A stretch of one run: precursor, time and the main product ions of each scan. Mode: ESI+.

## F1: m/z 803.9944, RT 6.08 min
#m/z (Th)|Abundance
184.072|33
621.484|4
627.544|7
745.483|5
782.573|100

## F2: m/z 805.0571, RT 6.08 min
#m/z (Th)|Abundance
184.072|14
621.490|14
622.490|8
627.536|6
745.483|12
746.485|11
782.567|100

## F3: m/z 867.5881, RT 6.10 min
#m/z (Th)|Abundance
184.073|42
724.537|9
725.539|9
726.544|50
809.583|5
832.587|100

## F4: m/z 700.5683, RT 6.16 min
#m/z (Th)|Abundance
184.072|33
264.268|4
549.488|50
682.566|8
690.541|100

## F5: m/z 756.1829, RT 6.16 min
#m/z (Th)|Abundance
184.072|48
264.267|5
549.489|33
615.525|4
682.562|13
690.536|100
700.579|4
749.611|85

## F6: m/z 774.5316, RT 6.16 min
#m/z (Th)|Abundance
184.072|30
385.276|4
386.279|7
387.278|7
549.488|39
615.528|6
633.508|5
633.529|7
682.560|16
690.533|100
700.572|5
749.610|68
756.546|22
756.575|10
774.542|46

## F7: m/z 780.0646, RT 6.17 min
#m/z (Th)|Abundance
146.982|8
184.073|27
385.272|9
386.283|13
387.282|12
388.257|5
389.260|7
390.270|5
520.503|8
549.488|32
575.500|10
591.536|20
597.488|27
615.526|5
623.498|4
624.499|5
625.509|12
633.526|28
651.533|65
682.561|17
690.539|88
700.567|11
721.478|37
722.565|9
749.621|81
756.556|38
758.577|6
763.526|10
774.530|100

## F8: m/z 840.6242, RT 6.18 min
#m/z (Th)|Abundance
184.073|23
655.557|11
699.536|82
782.571|100
834.596|75

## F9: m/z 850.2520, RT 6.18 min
#m/z (Th)|Abundance
184.072|9
651.537|5
655.554|12
665.551|24
699.537|100
782.572|91
834.599|10
840.558|91
840.654|6

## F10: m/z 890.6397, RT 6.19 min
#m/z (Th)|Abundance
184.072|15
651.539|5
665.551|23
699.530|29
782.569|26
832.583|100
840.552|31
850.247|4
850.570|23
890.633|28

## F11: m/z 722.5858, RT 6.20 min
#m/z (Th)|Abundance
184.074|19
185.077|6
279.269|5
359.259|100
364.262|56
482.267|10
581.495|36
704.499|5

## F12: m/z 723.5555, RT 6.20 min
#m/z (Th)|Abundance
184.073|17
185.076|7
266.286|7
279.268|7
359.259|100
360.262|70
364.262|62
365.266|34
482.267|8
483.266|7
581.492|20
582.498|40
705.507|6

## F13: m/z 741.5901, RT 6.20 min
#m/z (Th)|Abundance
184.073|10
359.259|21
360.262|24
364.260|13
365.266|10
582.497|12
600.512|7
722.521|12
723.520|100

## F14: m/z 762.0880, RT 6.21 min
#m/z (Th)|Abundance
184.073|51
185.077|4
186.078|4
383.260|5
723.516|32
741.569|13
746.493|6
746.569|100

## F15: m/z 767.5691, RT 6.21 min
#m/z (Th)|Abundance
624.510|24
625.512|20
626.514|100
746.571|7
762.598|13

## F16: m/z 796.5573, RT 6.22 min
#m/z (Th)|Abundance
184.073|16
361.275|13
626.516|6
645.485|20
743.464|12
767.537|4
772.535|4
786.510|11
786.590|100
796.553|39

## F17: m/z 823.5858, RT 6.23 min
#m/z (Th)|Abundance
184.073|61
624.505|6
638.563|8
765.526|5
808.588|100
823.581|32

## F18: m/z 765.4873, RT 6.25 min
#m/z (Th)|Abundance
579.536|6
580.539|39
623.505|32
624.507|100

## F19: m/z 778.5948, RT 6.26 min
#m/z (Th)|Abundance
184.073|12
580.538|15
623.504|18
624.509|100
720.554|4
765.534|7
778.597|59

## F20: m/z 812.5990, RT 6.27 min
#m/z (Th)|Abundance
184.073|4
341.306|9
627.536|100
649.521|50
671.500|11
769.481|6

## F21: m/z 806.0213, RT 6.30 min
#m/z (Th)|Abundance
184.072|38
579.535|100

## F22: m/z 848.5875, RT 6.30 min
#m/z (Th)|Abundance
184.073|25
649.511|5
790.571|17
806.572|100
848.597|17

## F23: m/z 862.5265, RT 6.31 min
#m/z (Th)|Abundance
184.072|10
649.520|11
790.570|40
806.572|100
848.593|33

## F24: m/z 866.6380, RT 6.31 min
#m/z (Th)|Abundance
184.073|10
725.551|100
790.567|6
806.569|16
808.586|90
848.596|4
862.587|19

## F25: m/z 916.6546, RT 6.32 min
#m/z (Th)|Abundance
184.073|14
725.553|100
808.588|66
858.604|54
866.574|93
916.657|16

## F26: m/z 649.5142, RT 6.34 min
#m/z (Th)|Abundance
579.533|100
599.502|18
649.516|39

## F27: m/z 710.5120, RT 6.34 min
#m/z (Th)|Abundance
361.272|4
579.532|100
599.503|15
649.513|59
710.507|15

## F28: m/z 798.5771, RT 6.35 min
#m/z (Th)|Abundance
184.072|100
613.557|5
784.586|97

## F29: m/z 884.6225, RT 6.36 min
#m/z (Th)|Abundance
184.072|25
665.548|5
699.532|4
784.584|4
792.590|10
820.586|64
850.590|33
884.617|100

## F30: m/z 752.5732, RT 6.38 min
#m/z (Th)|Abundance
184.073|28
579.536|4
580.539|49
719.592|6
746.573|100

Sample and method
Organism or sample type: Mus musculus
Time: 1 year old
Genotype: ABCA1/ABCG1 double knockout, RPE specific (Tyrosinase Cre)
Sex: male
Material: retinal tissue
Method: QTOF positive mode
Data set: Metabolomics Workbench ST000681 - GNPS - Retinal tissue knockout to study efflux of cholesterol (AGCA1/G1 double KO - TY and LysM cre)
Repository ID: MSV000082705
